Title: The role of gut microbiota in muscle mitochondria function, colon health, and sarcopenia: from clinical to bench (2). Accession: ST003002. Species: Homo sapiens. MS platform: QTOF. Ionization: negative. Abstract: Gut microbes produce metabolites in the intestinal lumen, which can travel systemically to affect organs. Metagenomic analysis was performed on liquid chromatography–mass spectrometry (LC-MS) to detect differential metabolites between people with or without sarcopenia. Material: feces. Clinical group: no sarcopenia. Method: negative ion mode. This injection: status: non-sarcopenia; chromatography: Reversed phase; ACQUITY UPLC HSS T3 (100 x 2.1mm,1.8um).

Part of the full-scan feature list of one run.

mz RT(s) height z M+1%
211.000 437 5.8e2 - -
981.016 437 2.6e2 - -
381.171 438 5.2e2 - -
311.222 438 6.3e2 - -
189.861 438 3.5e2 - -
214.152 438 3.2e2 - -
270.974 439 3.1e2 - -
200.905 439 2.6e2 - -
141.017 439 1.3e3 - -
556.330 440 3.2e2 - -
518.202 441 6.1e2 - -
473.217 441 3.1e2 - -
491.183 442 9.3e2 - -
455.206 442 8.7e2 - -
313.237 442 4.5e2 - -
243.843 442 3.9e2 - -
222.952 442 1.3e3 - -
198.907 442 7.3e2 - -
240.924 442 3.5e2 - -
143.991 442 3.5e2 - -
194.956 443 5.1e2 - -
119.947 444 4.9e2 - -
482.286 444 4.2e2 - -
634.888 444 2.6e2 - -
311.222 445 4.1e2 - -
206.975 445 3.2e2 - -
195.933 445 8.9e2 - -
170.887 445 8.5e2 - -
197.963 445 2.7e2 - -
200.905 446 2.9e2 - -
191.857 446 2.8e2 - -
370.186 447 6.9e2 - -
307.190 447 4.7e2 - -
512.267 447 6.7e2 - -
392.288 448 1.2e3 - -
255.631 448 7.7e2 - -
381.171 448 4.1e2 - -
429.259 448 3.8e2 - -
451.305 449 7.8e2 - -
768.861 449 3.4e2 - -
634.888 449 3.2e2 - -
471.241 450 1.3e3 1 23
449.289 450 8.4e2 - -
243.844 450 3.3e2 - -
425.246 451 4.6e2 - -
193.815 451 2.9e2 - -
145.865 451 5.0e2 - -
270.974 451 4.2e2 - -
499.916 451 3.2e2 - -
161.914 452 3.6e2 - -
134.869 452 3.2e2 - -
553.318 452 3.8e2 - -
277.769 452 2.5e2 - -
211.133 453 3.3e2 - -
488.236 454 8.0e2 - -
169.159 454 7.2e2 - -
436.335 455 1.4e3 - -
195.139 456 5.1e2 - -
634.888 456 3.6e2 - -
575.156 456 4.7e2 - -
555.189 456 4.2e2 - -
260.946 456 3.8e2 - -
197.963 456 2.4e2 - -
618.061 457 5.6e2 - -
620.060 457 5.4e2 - -
457.221 457 3.6e2 - -
265.181 457 9.0e2 - -
511.271 457 3.5e2 - -
171.104 458 3.2e2 - -
524.170 458 3.1e2 - -
509.222 458 3.8e2 - -
143.991 459 4.7e2 - -
227.201 459 2.9e2 - -
449.290 459 5.6e2 - -
240.924 459 3.1e2 - -
116.972 460 3.2e2 - -
243.790 460 4.9e2 - -
201.905 460 2.7e2 - -
270.974 461 4.4e2 - -
178.834 461 3.8e2 - -
191.858 462 3.5e2 - -
471.240 462 2.5e2 - -
59.015 463 1.1e3 - -
449.172 464 1.4e3 1 33
172.142 464 2.6e2 - -
515.227 464 9.5e2 - -
491.183 464 6.9e2 - -
349.214 464 4.8e2 - -
293.174 464 3.5e2 - -
437.341 465 1.2e3 1 33
499.330 465 7.5e2 1 45
193.816 466 3.0e2 - -
194.956 466 2.9e2 - -
98.957 466 2.9e2 - -
494.361 467 7.2e2 - -
60.988 467 2.6e2 - -
493.357 467 1.1e3 - -
197.962 468 3.5e2 - -
201.025 468 6.9e2 - -
247.892 468 4.2e2 - -
176.837 469 4.1e2 - -
224.825 470 2.9e2 - -
349.214 470 6.1e2 - -
408.251 471 5.7e2 - -
311.222 471 3.8e2 - -
279.767 471 2.8e2 - -
389.269 472 3.4e2 - -
240.924 472 2.9e2 - -
218.005 472 3.0e2 - -
191.858 473 3.1e2 - -
218.876 473 9.2e2 - -
455.244 473 3.2e2 - -
770.861 474 2.6e2 - -
497.292 474 3.5e2 - -
189.861 474 3.5e2 - -
270.974 474 3.5e2 - -
197.929 474 3.0e2 - -
634.888 475 3.5e2 - -
197.962 475 3.5e2 - -
182.930 475 3.0e2 - -
427.177 475 6.1e2 - -
201.904 476 3.7e2 - -
222.829 476 2.9e2 - -
456.114 476 4.3e2 - -
389.199 476 4.1e2 - -
284.931 476 3.0e2 - -
227.165 477 1.3e3 - -
376.149 477 8.1e2 - -
408.250 477 5.6e2 - -
473.216 477 3.6e2 - -
216.880 478 1.2e3 - -
375.216 478 7.1e2 - -
523.238 479 1.1e3 - -
538.186 479 1.0e3 - -
172.884 479 5.7e2 - -
877.528 479 5.1e2 - -
241.216 480 8.8e2 - -
529.209 480 6.5e2 - -
496.219 480 4.4e2 - -
770.860 480 2.5e2 - -
694.378 481 4.5e2 - -
450.261 481 9.3e2 - -
201.904 481 3.2e2 - -
178.834 482 3.0e2 - -
241.793 482 7.7e2 - -
255.196 483 3.6e2 - -
249.149 483 1.0e3 - -
277.770 484 3.4e2 - -
240.924 484 3.0e2 - -
194.955 484 2.9e2 - -
263.164 484 7.6e2 - -
983.990 485 4.2e2 - -
173.013 485 3.0e2 - -
497.292 485 4.2e2 - -
401.163 486 6.4e2 - -
407.327 486 4.4e2 - -
160.935 486 3.5e2 - -
473.287 487 6.3e2 - -
449.243 487 5.2e2 - -
552.125 487 5.2e2 - -
570.327 487 3.2e2 - -
476.262 487 6.2e2 - -
487.271 487 4.7e2 - -
554.122 487 3.5e2 - -
507.330 487 2.8e2 - -
573.194 488 3.4e2 - -
204.971 488 2.9e2 - -
556.346 488 2.8e2 - -
159.939 488 3.1e2 - -
538.186 489 1.1e3 1 40
499.308 489 5.3e2 - -
315.253 489 4.3e2 - -
375.216 489 1.2e3 - -
523.238 489 9.9e2 - -
241.216 489 8.1e2 - -
877.528 489 5.6e2 - -
496.218 489 4.3e2 - -
257.212 489 3.6e2 - -
194.927 490 3.5e2 - -
529.866 490 4.3e2 - -
537.323 491 5.5e2 - -
259.816 491 3.5e2 - -
255.196 492 3.2e2 - -
119.947 492 3.0e2 - -
199.170 492 5.3e2 - -
183.175 492 5.2e2 - -
260.945 492 2.8e2 - -
247.892 493 4.8e2 - -
216.853 493 3.3e2 - -
178.834 493 3.1e2 - -
199.902 493 8.1e2 - -
523.309 493 4.8e2 - -
270.974 493 3.5e2 - -
201.904 494 4.0e2 - -
102.924 494 3.1e2 - -
244.199 495 3.7e2 - -
143.991 495 2.9e2 - -
285.207 496 3.4e2 - -
191.858 496 3.0e2 - -
770.860 496 2.8e2 - -
